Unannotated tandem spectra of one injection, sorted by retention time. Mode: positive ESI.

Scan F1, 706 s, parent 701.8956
m/e	int (%)
158.9624	14.47
226.9514	38.60
304.1997	20.94
343.1856	21.47
345.2029	100.00
346.2061	24.76
362.9268	21.56
373.2361	23.34
374.2393	15.61
375.2484	27.32
430.9141	80.37
498.8987	20.85
566.8949	26.17
699.4813	12.87

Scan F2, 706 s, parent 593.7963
m/e	int (%)
122.0956	57.14
154.1663	58.24
179.1544	63.77
230.1267	68.14
243.1136	80.24
254.2809	57.14
282.3147	60.43
294.9375	74.71
315.1944	94.53
321.2442	59.33
492.5501	100.00
525.2863	82.43
551.6159	58.24
590.4886	59.33

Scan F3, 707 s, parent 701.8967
m/e	int (%)
158.9643	22.12
226.9498	69.43
249.1459	36.16
304.1987	23.02
345.2025	100.00
362.9236	25.54
373.2291	36.69
374.2419	20.32
375.2500	41.72
376.2585	24.28
430.9135	70.51
498.9013	25.17
655.5251	33.98
698.9888	20.14

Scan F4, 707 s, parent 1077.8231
m/e	int (%)
129.9880	85.35
158.9641	70.66
226.9486	87.20
295.1254	48.61
305.1827	54.13
344.0129	54.13
360.0392	100.00
362.9308	67.00
373.1145	55.05
430.0874	64.22
447.8756	51.39
528.9071	54.13
838.8311	51.39
935.7150	52.31

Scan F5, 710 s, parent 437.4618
m/e	int (%)
149.0251	92.02
172.1178	68.26
216.9194	69.82
226.9500	72.99
236.9935	69.82
279.0848	72.99
300.9651	72.99
373.2749	79.36
380.2490	79.36
405.8799	71.42
434.7534	77.75
435.1767	98.36
435.2057	95.23
435.3261	100.00

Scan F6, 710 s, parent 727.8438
m/e	int (%)
107.9682	50.92
158.9633	50.00
265.2289	56.37
279.0549	53.66
320.8643	78.22
400.2580	71.86
407.2960	48.19
415.3496	51.84
653.2411	49.11
673.8990	66.39
685.4355	100.00
724.6182	52.74
725.4734	59.13
725.5318	61.81

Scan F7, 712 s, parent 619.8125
m/e	int (%)
149.0936	100.00
150.0971	17.14
166.0948	24.57
207.0945	29.91
226.9505	22.47
291.1937	42.85
292.1985	30.30
293.2094	56.01
304.2746	38.87
305.2787	21.72
447.3857	40.94
448.3825	21.90
573.4868	17.33
617.4805	27.05

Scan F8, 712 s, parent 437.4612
m/e	int (%)
167.0041	43.34
173.1137	43.34
202.0036	43.34
216.9279	46.68
226.9511	50.00
232.9796	50.00
258.0464	50.00
265.9584	46.68
279.1613	61.12
304.9888	51.12
322.8729	50.00
361.2502	44.46
371.1602	100.00
435.1989	71.12

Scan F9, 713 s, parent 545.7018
m/e	int (%)
109.0270	20.41
133.9787	18.36
142.9365	17.14
252.8788	19.60
272.9893	19.60
279.1918	75.08
289.2120	18.36
293.2999	22.86
343.2595	17.95
366.1364	23.27
481.2540	35.50
543.3167	19.60
543.3932	26.53
543.4399	100.00

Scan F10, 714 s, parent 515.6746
m/e	int (%)
161.8710	40.71
175.9521	39.98
176.0233	59.97
226.9497	100.00
243.9464	42.85
295.0778	36.41
309.9806	41.42
333.1193	39.98
362.9297	85.70
379.9199	54.28
447.8986	39.28
473.0991	53.55
513.3049	52.82
513.5240	36.41

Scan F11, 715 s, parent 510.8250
m/e	int (%)
240.2676	7.84
256.2632	17.61
257.2640	14.95
282.3168	13.87
284.2891	12.78
372.1674	7.36
441.2924	17.49
469.3300	8.44
507.2888	6.76
507.3257	8.69
507.7990	9.41
508.3341	12.30
508.5461	100.00
509.2553	10.25

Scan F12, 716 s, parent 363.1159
m/e	int (%)
90.9792	17.35
158.9651	64.70
176.9766	7.99
226.9518	100.00
227.9518	11.50
230.9957	8.38
248.0916	8.58
294.9532	9.16
305.1501	8.38
317.2082	7.80
359.8576	9.55
361.1379	14.82
361.2807	19.30
361.3548	7.41

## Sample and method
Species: Cyanobacteria
Acquired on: maXis
Preparation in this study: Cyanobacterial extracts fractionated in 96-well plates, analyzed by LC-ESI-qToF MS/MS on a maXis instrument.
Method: LC-ESI-qToF MS/MS, maXis
Data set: Cyanobacteria
Accession: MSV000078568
